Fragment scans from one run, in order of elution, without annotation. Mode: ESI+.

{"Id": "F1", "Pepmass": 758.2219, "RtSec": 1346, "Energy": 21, "peaks": [[94.0641,3],[136.8804,2],[149.0449,7],[164.1797,2],[167.0553,3],[184.0733,51],[204.1833,2],[221.0844,7],[225.0423,4],[239.0948,6],[281.0511,17],[295.1011,2],[299.0619,30],[341.0181,7],[344.9773,3],[355.0706,16],[359.0285,16],[415.0360,17],[429.0879,13],[503.1069,10],[621.7430,3],[749.2723,2],[758.2212,100]]}

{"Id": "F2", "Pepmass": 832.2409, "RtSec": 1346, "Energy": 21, "peaks": [[119.0383,5],[128.9839,4],[149.0447,6],[221.0846,12],[225.0437,5],[239.0946,8],[281.0517,9],[299.0621,15],[355.0700,54],[359.0291,8],[415.0346,11],[429.0877,11],[504.7577,5],[613.5664,4],[724.7202,5],[832.2391,100]]}

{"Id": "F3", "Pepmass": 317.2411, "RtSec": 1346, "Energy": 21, "peaks": [[60.4873,19],[98.3763,17],[101.6475,16],[102.1277,100],[115.4459,18],[143.4830,16],[299.1611,24]]}

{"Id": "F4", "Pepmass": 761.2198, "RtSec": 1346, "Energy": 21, "peaks": [[184.0733,100],[185.0769,5],[761.2211,14]]}

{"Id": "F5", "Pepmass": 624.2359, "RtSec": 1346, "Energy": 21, "peaks": [[180.2173,35],[239.0940,44],[295.1033,73],[411.5069,39],[458.4296,44],[514.4157,40],[624.2336,100]]}

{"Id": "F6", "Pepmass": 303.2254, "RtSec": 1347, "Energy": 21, "peaks": [[51.0477,16],[102.1276,100],[104.9899,18],[147.9445,17],[222.1610,19]]}

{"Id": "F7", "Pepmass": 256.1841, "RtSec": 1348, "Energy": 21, "peaks": [[88.0757,1],[194.0093,11],[195.0124,1],[256.1841,100]]}

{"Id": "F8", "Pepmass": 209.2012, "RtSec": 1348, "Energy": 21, "peaks": [[63.9013,1],[83.0205,1],[149.0232,2],[168.0679,1],[209.2012,100]]}

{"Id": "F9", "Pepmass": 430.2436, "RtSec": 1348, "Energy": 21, "peaks": [[98.9840,27],[117.1268,20],[158.9642,58],[225.1403,18],[259.7306,17],[294.8783,21],[430.2428,100]]}

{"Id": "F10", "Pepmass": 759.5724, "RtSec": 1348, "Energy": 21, "peaks": [[107.1388,4],[149.0450,16],[184.0733,100],[185.0770,8],[207.9533,4],[216.2522,4],[221.0848,10],[225.0433,5],[239.0946,7],[240.0424,4],[281.0508,15],[282.0523,7],[283.0495,5],[299.0621,30],[300.0627,17],[301.0622,6],[326.9674,5],[341.0180,10],[342.0185,5],[355.0703,9],[356.0706,14],[359.0275,9],[360.0289,12],[404.1812,4],[415.0357,12],[416.0391,11],[417.0326,4],[429.0880,9],[430.0890,12],[431.0840,4],[487.5020,4],[503.1102,5],[504.1082,12],[660.8848,4],[748.8262,4],[759.5709,48]]}

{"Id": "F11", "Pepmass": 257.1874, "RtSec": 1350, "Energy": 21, "peaks": [[53.9503,3],[65.9596,3],[110.9330,3],[111.1109,3],[126.1649,3],[195.0131,4],[196.0054,6],[244.7342,3],[257.1876,100]]}

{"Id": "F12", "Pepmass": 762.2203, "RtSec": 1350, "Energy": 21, "peaks": [[184.0733,100],[185.0772,14],[203.0851,11],[533.7833,3],[577.5195,4],[762.2165,12]]}

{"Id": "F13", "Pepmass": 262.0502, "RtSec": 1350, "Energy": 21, "peaks": [[66.0938,43],[71.0962,44],[130.1070,43],[162.8821,49],[164.9207,100],[181.1298,42]]}

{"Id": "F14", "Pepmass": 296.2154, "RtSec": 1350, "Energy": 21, "peaks": [[73.8416,52],[103.7323,50],[106.2941,50],[125.1073,70],[143.3185,51],[145.3141,50],[200.9049,53],[208.1893,100]]}

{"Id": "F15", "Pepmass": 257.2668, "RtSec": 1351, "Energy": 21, "peaks": [[70.0984,2],[72.0872,2],[105.0473,3],[195.0126,9],[257.2668,100]]}

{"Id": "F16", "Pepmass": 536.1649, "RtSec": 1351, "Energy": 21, "peaks": [[299.0610,45],[382.2516,31],[415.0362,51],[536.1648,100]]}

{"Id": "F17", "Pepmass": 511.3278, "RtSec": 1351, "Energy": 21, "peaks": [[119.5164,100],[155.7527,85],[173.6101,71],[174.4746,71],[175.2391,77],[233.5210,87],[331.7633,88],[395.0821,78]]}

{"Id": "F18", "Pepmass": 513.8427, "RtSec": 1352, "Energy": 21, "peaks": [[90.0266,55],[99.9699,55],[104.8480,58],[202.0898,100],[274.2544,66],[321.6699,64]]}

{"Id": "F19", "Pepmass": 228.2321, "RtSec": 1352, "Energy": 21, "peaks": [[168.1746,6],[228.2321,100]]}

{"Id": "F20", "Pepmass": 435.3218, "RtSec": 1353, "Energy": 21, "peaks": [[54.7499,81],[65.1814,98],[72.7672,82],[74.7766,100],[75.0142,79],[88.1858,80],[92.7185,77],[113.2895,79],[139.4935,75],[207.4802,94],[278.0591,81],[280.7056,75]]}

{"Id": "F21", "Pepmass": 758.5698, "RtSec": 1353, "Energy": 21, "peaks": [[91.0572,8],[149.0448,31],[167.0552,8],[184.0732,93],[221.0842,24],[225.0433,19],[239.0949,24],[281.0510,67],[299.0616,100],[300.0620,8],[341.0176,24],[344.9762,8],[355.0694,44],[356.0714,9],[358.0139,7],[359.0288,46],[360.0273,11],[360.1742,7],[375.0975,7],[415.0361,48],[416.0355,9],[429.0877,38],[503.1093,31],[504.1066,12],[505.2291,8],[710.2899,7],[758.5677,68]]}

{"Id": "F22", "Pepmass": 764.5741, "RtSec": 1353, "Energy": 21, "peaks": [[87.8831,19],[90.0718,18],[102.1278,100],[230.1090,18],[331.8479,20],[516.6725,20],[564.9421,23],[608.7401,19]]}

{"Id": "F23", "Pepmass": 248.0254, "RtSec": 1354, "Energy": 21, "peaks": [[59.7137,5],[61.6834,6],[68.5923,6],[68.6986,5],[70.2727,5],[71.4431,5],[72.2364,6],[73.1295,6],[80.2836,5],[81.2137,5],[109.5599,6],[130.3555,5],[174.9731,21],[181.2447,6],[202.0781,36],[211.5368,5],[248.0255,100]]}

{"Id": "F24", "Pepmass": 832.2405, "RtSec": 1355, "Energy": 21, "peaks": [[96.9870,6],[183.8186,4],[202.0779,26],[203.0856,8],[214.1241,5],[221.0841,9],[230.7648,5],[239.0953,11],[281.0517,10],[295.0576,5],[299.0616,15],[341.0195,6],[355.0700,61],[359.0289,8],[415.0365,13],[429.0887,5],[470.0859,5],[615.3785,5],[634.8570,5],[832.2405,100]]}

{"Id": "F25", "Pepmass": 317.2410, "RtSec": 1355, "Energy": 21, "peaks": [[102.1278,79],[202.0775,100],[203.0840,23],[208.1551,16]]}

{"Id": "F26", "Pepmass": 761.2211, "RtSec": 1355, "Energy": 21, "peaks": [[184.0733,100],[185.0765,5],[202.0777,7],[761.2195,16]]}

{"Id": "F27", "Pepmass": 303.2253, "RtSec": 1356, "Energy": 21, "peaks": [[77.0417,13],[79.0971,13],[102.1278,62],[175.1579,16],[202.0777,100],[203.0848,15],[228.8253,15]]}

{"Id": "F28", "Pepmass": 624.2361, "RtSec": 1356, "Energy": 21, "peaks": [[80.0560,16],[111.1397,17],[113.0442,18],[117.9091,19],[135.1351,16],[166.8374,18],[202.0777,100],[203.0830,25],[221.0846,35],[239.0952,29],[295.1017,25],[374.9148,16],[429.1880,18],[484.6918,16],[506.9961,18],[624.2343,60]]}

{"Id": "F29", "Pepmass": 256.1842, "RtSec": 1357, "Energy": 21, "peaks": [[58.0618,1],[194.0094,12],[195.0128,1],[203.0858,3],[256.1842,100]]}

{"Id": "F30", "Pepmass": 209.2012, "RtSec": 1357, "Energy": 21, "peaks": [[59.8930,1],[74.0939,1],[149.0232,2],[178.9402,1],[199.9784,1],[209.2012,100]]}

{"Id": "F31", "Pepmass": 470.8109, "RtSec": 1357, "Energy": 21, "peaks": [[123.9691,85],[160.8266,83],[164.0634,77],[181.9474,93],[200.1280,86],[261.7188,100],[388.4176,86]]}

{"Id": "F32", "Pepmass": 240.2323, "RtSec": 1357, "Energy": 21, "peaks": [[66.0367,10],[103.1311,13],[168.1748,12],[240.2320,100]]}

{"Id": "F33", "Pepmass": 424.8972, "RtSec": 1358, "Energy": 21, "peaks": [[158.9640,79],[189.1270,45],[370.2777,44],[370.7062,43],[377.2956,45],[382.9099,54],[383.0601,45],[420.7131,52],[424.8976,100]]}

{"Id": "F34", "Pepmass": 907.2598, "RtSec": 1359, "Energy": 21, "peaks": [[199.2441,14],[267.9300,17],[355.0686,16],[356.0668,16],[359.0283,23],[361.2279,18],[429.0891,20],[430.0896,22],[907.2584,100]]}

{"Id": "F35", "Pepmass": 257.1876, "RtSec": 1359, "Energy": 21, "peaks": [[156.8102,4],[195.0125,9],[203.0850,23],[204.2165,3],[217.0060,3],[257.1876,100]]}

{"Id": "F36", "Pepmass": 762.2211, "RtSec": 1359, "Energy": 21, "peaks": [[100.9018,12],[133.8552,12],[135.1154,13],[184.0732,100],[185.0768,25],[190.2219,15],[222.0554,14],[715.4634,14],[762.2185,75]]}

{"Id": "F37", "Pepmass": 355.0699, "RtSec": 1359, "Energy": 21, "peaks": [[50.9880,13],[52.0777,11],[54.9542,10],[73.0468,15],[91.0575,13],[131.0135,11],[131.0783,11],[201.7630,11],[203.0858,73],[285.0095,24],[296.7235,12],[355.0701,100]]}

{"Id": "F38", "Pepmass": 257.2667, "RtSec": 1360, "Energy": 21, "peaks": [[50.9903,2],[81.9674,2],[117.9152,3],[122.0329,3],[195.0126,4],[257.2667,100]]}

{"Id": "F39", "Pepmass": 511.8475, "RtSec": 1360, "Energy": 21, "peaks": [[54.9939,88],[73.9289,81],[107.0370,79],[133.0859,100],[182.8867,97],[377.2999,98]]}

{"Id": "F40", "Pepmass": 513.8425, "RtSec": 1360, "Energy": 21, "peaks": [[57.9463,88],[63.9855,83],[194.0347,99],[267.2083,100],[287.8542,100]]}

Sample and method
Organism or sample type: Homo sapiens; human cytomegalovirus
Acquired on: Thermo Orbitrap Exploris 240
Sample: material: cultured primary fibroblast cells; treatment: HCMV infection with phosphonoacetic acid; dose: 100 ug/mL; strain: primary human foreskin fibroblasts (HFF); time: 72 hours post infection; method: positive mode, reversed phase C18
Project: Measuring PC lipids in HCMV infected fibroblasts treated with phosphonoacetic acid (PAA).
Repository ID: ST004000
